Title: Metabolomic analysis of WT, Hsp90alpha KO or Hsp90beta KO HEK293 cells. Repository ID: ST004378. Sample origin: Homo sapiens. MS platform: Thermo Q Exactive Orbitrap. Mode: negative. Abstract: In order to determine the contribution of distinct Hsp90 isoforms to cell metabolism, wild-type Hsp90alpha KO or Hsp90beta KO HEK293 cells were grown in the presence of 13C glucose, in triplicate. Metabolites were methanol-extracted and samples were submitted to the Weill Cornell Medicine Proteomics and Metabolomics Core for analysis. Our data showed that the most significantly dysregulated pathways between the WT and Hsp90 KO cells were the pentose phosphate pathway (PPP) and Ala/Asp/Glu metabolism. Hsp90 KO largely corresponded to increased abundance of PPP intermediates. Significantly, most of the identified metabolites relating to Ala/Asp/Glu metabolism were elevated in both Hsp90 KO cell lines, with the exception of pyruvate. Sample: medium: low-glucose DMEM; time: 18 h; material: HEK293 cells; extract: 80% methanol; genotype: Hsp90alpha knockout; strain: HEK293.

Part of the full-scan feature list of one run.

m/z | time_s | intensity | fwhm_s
201.026 | 705 | 1.7e5 | 50
156.066 | 705 | 1.3e5 | 56
242.052 | 705 | 9.0e4 | 6
279.019 | 705 | 7.5e4 | 7
307.054 | 705 | 7.3e4 | 10
116.929 | 705 | 7.2e4 | 11
134.895 | 705 | 7.1e4 | 10
321.069 | 705 | 7.1e4 | 6
173.046 | 705 | 6.6e4 | 12
165.067 | 705 | 6.4e4 | 11
171.078 | 705 | 6.2e4 | 29
169.026 | 705 | 4.9e4 | 33
182.046 | 705 | 4.9e4 | 14
201.113 | 705 | 4.4e4 | 10
376.080 | 705 | 4.1e4 | 7
354.080 | 705 | 4.0e4 | 7
274.104 | 706 | 3.3e5 | 10
404.126 | 706 | 1.7e5 | 10
163.052 | 706 | 9.1e4 | 11
550.124 | 706 | 9.0e4 | 8
472.063 | 706 | 7.0e4 | 8
149.024 | 706 | 6.9e4 | 26
362.079 | 706 | 6.5e4 | 7
155.010 | 706 | 6.3e4 | 20
412.078 | 706 | 6.2e4 | 7
318.043 | 706 | 5.8e4 | 6
180.030 | 706 | 4.8e4 | 16
91.030 | 706 | 4.5e4 | 6
163.040 | 706 | 3.7e4 | 11
99.020 | 707 | 1.4e5 | 384
200.056 | 707 | 1.3e5 | 13
481.101 | 707 | 1.2e5 | 10
221.077 | 707 | 1.1e5 | 11
204.070 | 707 | 6.2e4 | 8
122.033 | 707 | 5.4e4 | 12
139.999 | 707 | 4.8e4 | 8
140.994 | 707 | 4.1e4 | 30
319.037 | 709 | 3.3e5 | 10
134.028 | 709 | 2.4e5 | 14
140.012 | 709 | 1.6e5 | 19
487.092 | 709 | 1.1e5 | 6
611.149 | 709 | 9.9e4 | 16
626.199 | 709 | 9.3e4 | 6
478.090 | 709 | 9.3e4 | 8
120.012 | 709 | 9.0e4 | 12
338.996 | 709 | 7.1e4 | 13
121.039 | 709 | 6.2e4 | 6
341.018 | 709 | 5.7e4 | 6
173.118 | 709 | 4.9e4 | 13
169.051 | 709 | 4.2e4 | 13
100.040 | 709 | 4.1e4 | 12
144.111 | 709 | 3.7e4 | 17
222.059 | 710 | 2.2e5 | 12
401.015 | 710 | 1.5e5 | 17
175.025 | 710 | 1.3e5 | 11
475.073 | 710 | 1.1e5 | 10
346.030 | 710 | 9.1e4 | 6
418.066 | 710 | 8.9e4 | 7
133.014 | 710 | 7.4e4 | 32
406.032 | 710 | 6.9e4 | 14
484.092 | 710 | 6.9e4 | 7
260.125 | 710 | 6.3e4 | 12
91.031 | 710 | 5.2e4 | 10
157.014 | 710 | 4.8e4 | 11
181.025 | 710 | 4.5e4 | 10
119.025 | 710 | 4.3e4 | 7
141.092 | 710 | 3.9e4 | 11
163.015 | 710 | 3.8e4 | 7
418.091 | 711 | 1.8e5 | 7
153.019 | 711 | 5.7e4 | 23
450.119 | 711 | 5.0e4 | 8
196.073 | 711 | 4.3e4 | 8
517.112 | 712 | 2.1e5 | 17
454.078 | 712 | 2.1e5 | 8
337.001 | 712 | 1.5e5 | 17
382.042 | 712 | 1.4e5 | 8
127.004 | 712 | 8.9e4 | 55
140.571 | 712 | 8.0e4 | 7
97.041 | 712 | 6.7e4 | 31
435.106 | 712 | 6.3e4 | 6
353.075 | 712 | 5.5e4 | 7
253.983 | 712 | 5.1e4 | 6
139.017 | 712 | 5.1e4 | 5
615.167 | 712 | 5.0e4 | 5
119.039 | 712 | 4.5e4 | 7
103.031 | 712 | 4.5e4 | 32
199.134 | 712 | 4.1e4 | 8
169.099 | 712 | 3.5e4 | 8
385.052 | 713 | 2.7e5 | 10
643.137 | 713 | 1.8e5 | 8
173.981 | 713 | 1.7e5 | 6
511.085 | 713 | 1.3e5 | 10
371.071 | 713 | 1.3e5 | 7
185.057 | 713 | 1.1e5 | 29
475.097 | 713 | 1.0e5 | 12
301.027 | 713 | 8.8e4 | 7
165.041 | 713 | 6.5e4 | 16
665.119 | 713 | 5.9e4 | 5
211.061 | 713 | 4.9e4 | 10
234.158 | 713 | 4.9e4 | 35
142.015 | 713 | 4.5e4 | 25
171.103 | 715 | 1.9e5 | 418
407.059 | 715 | 1.2e5 | 10
596.091 | 715 | 9.1e4 | 7
618.100 | 715 | 8.9e4 | 6
274.141 | 715 | 7.5e4 | 14
728.156 | 715 | 7.0e4 | 8
189.030 | 715 | 5.1e4 | 10
346.054 | 716 | 4.0e5 | 11
174.053 | 716 | 2.2e5 | 7
318.061 | 716 | 1.8e5 | 12
71.014 | 716 | 1.1e5 | 11
654.088 | 716 | 1.0e5 | 15
854.185 | 716 | 8.3e4 | 10
130.061 | 716 | 8.1e4 | 8
604.133 | 716 | 6.9e4 | 15
255.412 | 716 | 6.0e4 | 12
162.023 | 716 | 4.9e4 | 11
393.095 | 717 | 9.8e4 | 14
113.061 | 717 | 7.5e4 | 16
448.087 | 717 | 7.3e4 | 7
87.045 | 717 | 6.6e4 | 32
255.418 | 717 | 5.4e4 | 7
74.025 | 718 | 4.2e5 | 72
596.115 | 718 | 2.8e5 | 9
473.060 | 718 | 9.6e4 | 12
212.075 | 718 | 8.8e4 | 41
262.025 | 718 | 7.8e4 | 12
169.062 | 718 | 7.2e4 | 19
484.074 | 718 | 6.6e4 | 9
150.020 | 718 | 6.6e4 | 45
70.236 | 718 | 5.6e4 | 9
179.053 | 718 | 4.1e4 | 14
157.025 | 718 | 3.3e4 | 9
275.045 | 719 | 2.4e5 | 14
178.054 | 719 | 2.2e5 | 12
146.569 | 719 | 1.6e5 | 13
71.014 | 719 | 1.2e5 | 11
187.098 | 719 | 1.1e5 | 44
367.066 | 719 | 1.1e5 | 8
126.905 | 719 | 8.3e4 | 14
125.121 | 719 | 7.4e4 | 8
534.064 | 719 | 7.0e4 | 7
161.036 | 719 | 6.8e4 | 27
685.194 | 719 | 6.4e4 | 8
403.053 | 721 | 1.6e5 | 11
501.031 | 721 | 1.5e5 | 12
193.015 | 721 | 1.1e5 | 9
265.043 | 721 | 8.8e4 | 13
807.162 | 721 | 7.8e4 | 8
70.236 | 721 | 6.5e4 | 6
102.970 | 721 | 4.1e4 | 6
174.054 | 722 | 2.5e5 | 17
259.022 | 722 | 1.7e5 | 13
326.039 | 722 | 1.6e5 | 11
443.046 | 722 | 1.4e5 | 17
179.014 | 722 | 1.3e5 | 52
139.016 | 722 | 9.8e4 | 11
256.044 | 722 | 9.4e4 | 17
204.071 | 722 | 7.1e4 | 10
108.061 | 722 | 6.9e4 | 8
91.031 | 722 | 6.5e4 | 18
183.103 | 722 | 5.5e4 | 8
182.034 | 722 | 5.5e4 | 12
313.171 | 722 | 5.2e4 | 13
239.084 | 722 | 3.8e4 | 11
199.170 | 723 | 2.7e5 | 418
139.004 | 723 | 1.8e5 | 330
848.112 | 723 | 1.7e5 | 11
280.061 | 723 | 9.6e4 | 13
865.135 | 723 | 8.6e4 | 5
125.123 | 723 | 5.8e4 | 7
131.035 | 724 | 4.1e5 | 44
432.042 | 724 | 3.7e5 | 15
618.162 | 724 | 1.3e5 | 12
248.009 | 724 | 1.0e5 | 25
853.129 | 724 | 7.0e4 | 4
327.042 | 724 | 7.0e4 | 10
208.037 | 724 | 5.8e4 | 7
80.963 | 724 | 5.6e4 | 11
138.056 | 724 | 5.4e4 | 13
613.145 | 725 | 3.7e5 | 13
616.155 | 725 | 1.2e5 | 13
134.025 | 725 | 5.9e4 | 11
163.015 | 725 | 5.8e4 | 12
162.056 | 725 | 4.9e4 | 25
539.081 | 725 | 4.9e4 | 8
141.092 | 725 | 3.6e4 | 11
260.089 | 727 | 2.5e5 | 14
344.039 | 727 | 1.9e5 | 7
642.080 | 727 | 1.4e5 | 12
383.036 | 727 | 8.8e4 | 6
261.109 | 727 | 8.2e4 | 8
152.518 | 727 | 7.3e4 | 11
139.040 | 727 | 5.8e4 | 24
164.035 | 727 | 5.8e4 | 19
182.046 | 727 | 4.8e4 | 12
126.162 | 727 | 3.3e4 | 11
730.086 | 728 | 2.7e5 | 5
304.038 | 728 | 2.0e5 | 13
383.113 | 728 | 1.3e5 | 10
817.124 | 728 | 1.2e5 | 6
362.103 | 728 | 9.6e4 | 13
116.043 | 728 | 6.9e4 | 12
201.052 | 728 | 6.8e4 | 6
130.015 | 728 | 4.4e4 | 8
199.134 | 728 | 4.3e4 | 11
211.134 | 728 | 4.1e4 | 35
617.023 | 729 | 3.8e5 | 6
430.035 | 729 | 3.1e5 | 15
616.113 | 729 | 2.5e5 | 11
308.052 | 729 | 2.2e5 | 11
329.987 | 729 | 8.1e4 | 5
307.550 | 729 | 6.9e4 | 10
79.361 | 729 | 5.3e4 | 8
178.977 | 729 | 4.5e4 | 8
304.061 | 729 | 4.0e4 | 8
168.991 | 730 | 3.0e5 | 10
306.547 | 730 | 1.4e5 | 12
247.039 | 730 | 1.3e5 | 8
180.034 | 730 | 1.0e5 | 8
284.268 | 730 | 8.3e4 | 16
101.061 | 730 | 8.2e4 | 17
236.044 | 730 | 7.0e4 | 8
291.990 | 730 | 5.9e4 | 6
231.027 | 731 | 3.0e5 | 12
303.536 | 731 | 2.7e5 | 13
266.968 | 731 | 2.6e5 | 7
529.016 | 731 | 2.5e5 | 5
241.060 | 731 | 2.2e5 | 11
621.981 | 731 | 2.1e5 | 5
367.954 | 731 | 2.0e5 | 6
219.062 | 731 | 1.9e5 | 13
392.113 | 731 | 1.2e5 | 11
704.061 | 731 | 1.2e5 | 6
360.002 | 731 | 1.1e5 | 7
525.941 | 731 | 9.8e4 | 8
369.995 | 731 | 9.8e4 | 6
421.006 | 731 | 8.8e4 | 6
152.047 | 731 | 6.4e4 | 12
239.034 | 731 | 6.3e4 | 5
73.029 | 733 | 4.2e5 | 23
332.006 | 733 | 2.8e5 | 19
601.939 | 733 | 2.7e5 | 6
110.036 | 733 | 1.6e5 | 18
487.110 | 733 | 1.6e5 | 6
699.922 | 733 | 1.5e5 | 5
119.026 | 733 | 1.5e5 | 8
388.065 | 733 | 1.2e5 | 6
274.913 | 733 | 1.1e5 | 6
102.028 | 733 | 7.2e4 | 7
95.976 | 733 | 6.6e4 | 11
100.040 | 733 | 3.7e4 | 10
234.029 | 734 | 4.2e5 | 18
398.026 | 734 | 2.2e5 | 8
122.025 | 734 | 2.2e5 | 270
280.036 | 734 | 2.0e5 | 18
207.051 | 734 | 1.9e5 | 330
193.953 | 734 | 1.2e5 | 10
171.981 | 734 | 1.0e5 | 13
322.000 | 734 | 7.3e4 | 7
277.033 | 735 | 3.1e5 | 16
329.004 | 735 | 2.0e5 | 13
145.087 | 735 | 1.0e5 | 7
262.093 | 735 | 9.7e4 | 18
193.035 | 735 | 5.3e4 | 22
246.073 | 736 | 2.5e5 | 17
214.996 | 736 | 2.2e5 | 12
404.053 | 736 | 2.1e5 | 52
202.072 | 736 | 1.4e5 | 14
210.963 | 736 | 1.3e5 | 19
176.873 | 736 | 5.9e4 | 16
307.676 | 736 | 4.4e4 | 6
392.905 | 737 | 2.7e5 | 26
198.918 | 737 | 2.2e5 | 47
338.989 | 737 | 2.0e5 | 10
221.066 | 737 | 1.1e5 | 7
99.762 | 737 | 8.4e4 | 12
140.977 | 737 | 6.5e4 | 18
81.585 | 737 | 5.8e4 | 11
70.155 | 737 | 3.8e4 | 11
154.015 | 739 | 2.5e5 | 362
73.215 | 739 | 1.6e5 | 13
80.963 | 739 | 1.1e5 | 10
93.034 | 739 | 7.9e4 | 18
328.995 | 739 | 5.5e4 | 16
155.653 | 739 | 5.0e4 | 16
344.050 | 739 | 3.9e4 | 11
229.012 | 740 | 2.1e5 | 21
73.233 | 740 | 1.9e5 | 17
227.202 | 740 | 1.7e5 | 375
345.009 | 740 | 1.4e5 | 23
81.586 | 740 | 1.4e5 | 6
791.334 | 740 | 1.3e5 | 12
130.061 | 740 | 1.1e5 | 8
143.829 | 740 | 1.0e5 | 10
742.342 | 740 | 9.9e4 | 16
79.966 | 740 | 9.5e4 | 7
153.240 | 740 | 7.9e4 | 12
349.986 | 740 | 5.0e4 | 17
267.962 | 740 | 3.9e4 | 7
192.023 | 740 | 3.9e4 | 16
118.023 | 741 | 3.5e5 | 16
119.026 | 741 | 3.3e5 | 8
782.821 | 741 | 2.9e5 | 23
194.877 | 741 | 2.5e5 | 13
840.325 | 741 | 1.8e5 | 10
142.975 | 741 | 1.4e5 | 19
151.040 | 741 | 1.4e5 | 313
326.989 | 741 | 1.3e5 | 18
77.884 | 741 | 1.2e5 | 10
231.019 | 741 | 1.1e5 | 17
889.315 | 741 | 1.1e5 | 19
537.741 | 741 | 1.1e5 | 15
987.298 | 741 | 1.0e5 | 7
279.077 | 741 | 5.0e4 | 10
378.012 | 741 | 5.0e4 | 16
82.521 | 741 | 4.9e4 | 17
616.535 | 741 | 4.2e4 | 10
96.995 | 742 | 3.4e5 | 15
334.880 | 742 | 1.6e5 | 36
123.009 | 742 | 1.0e5 | 170
245.007 | 742 | 1.0e5 | 13
938.305 | 742 | 9.6e4 | 13
226.012 | 742 | 9.3e4 | 18
399.046 | 742 | 8.5e4 | 7
124.036 | 742 | 5.2e4 | 17
126.031 | 743 | 1.9e5 | 327
880.803 | 743 | 1.6e5 | 21
194.924 | 743 | 9.4e4 | 12
327.061 | 743 | 8.5e4 | 6
978.785 | 743 | 8.4e4 | 20
79.966 | 743 | 7.7e4 | 12
194.958 | 745 | 3.6e5 | 21
146.028 | 745 | 1.3e5 | 10
176.946 | 745 | 1.2e5 | 11
490.881 | 745 | 1.1e5 | 19
180.042 | 745 | 9.8e4 | 310
212.075 | 745 | 9.8e4 | 231
194.982 | 745 | 9.3e4 | 9
187.002 | 745 | 8.7e4 | 16
192.014 | 745 | 7.6e4 | 11
391.905 | 745 | 4.9e4 | 18
155.002 | 746 | 3.3e5 | 10
99.009 | 746 | 2.4e5 | 34
115.015 | 746 | 1.2e5 | 309
83.014 | 746 | 1.0e5 | 17
194.987 | 746 | 7.9e4 | 32
199.098 | 746 | 6.6e4 | 14
91.031 | 746 | 3.8e4 | 11
356.999 | 747 | 3.8e5 | 17
489.993 | 747 | 1.8e5 | 15
86.025 | 747 | 1.2e5 | 51
420.021 | 747 | 9.2e4 | 12
513.822 | 748 | 1.2e5 | 24
154.062 | 748 | 7.1e4 | 17
131.045 | 748 | 6.3e4 | 13
267.962 | 748 | 3.8e4 | 21
298.070 | 748 | 3.4e4 | 9
136.040 | 749 | 1.5e5 | 373
175.025 | 749 | 1.0e5 | 13
135.945 | 749 | 9.9e4 | 30
387.092 | 749 | 9.7e4 | 7
139.017 | 749 | 8.3e4 | 17
134.025 | 749 | 7.5e4 | 29
262.032 | 749 | 7.5e4 | 11
127.076 | 749 | 6.6e4 | 11
449.152 | 749 | 6.6e4 | 10
527.904 | 749 | 6.4e4 | 18
201.113 | 749 | 5.8e4 | 14
239.068 | 749 | 3.5e4 | 15
289.115 | 751 | 1.6e5 | 11
454.976 | 751 | 5.8e4 | 11
117.075 | 751 | 5.6e4 | 45
165.041 | 751 | 3.3e4 | 6
460.996 | 752 | 9.5e4 | 12
171.078 | 752 | 7.0e4 | 43
436.828 | 752 | 6.6e4 | 16
180.060 | 752 | 4.7e4 | 14
194.901 | 753 | 7.9e4 | 7
112.015 | 753 | 7.6e4 | 305
514.823 | 753 | 6.7e4 | 17
182.046 | 753 | 6.7e4 | 14
95.976 | 753 | 6.4e4 | 12
398.886 | 753 | 5.9e4 | 22
610.805 | 754 | 3.0e5 | 36
408.108 | 754 | 1.9e5 | 14
197.895 | 754 | 1.6e5 | 24
221.067 | 754 | 1.4e5 | 306
193.953 | 754 | 1.4e5 | 27
804.802 | 754 | 9.3e4 | 7
178.884 | 754 | 8.5e4 | 19
152.047 | 754 | 7.0e4 | 31
166.051 | 754 | 6.9e4 | 39
171.981 | 754 | 6.5e4 | 37
282.073 | 754 | 5.5e4 | 11
139.999 | 754 | 4.6e4 | 14
534.804 | 756 | 1.0e5 | 25
264.039 | 756 | 8.2e4 | 19
331.000 | 756 | 6.5e4 | 38
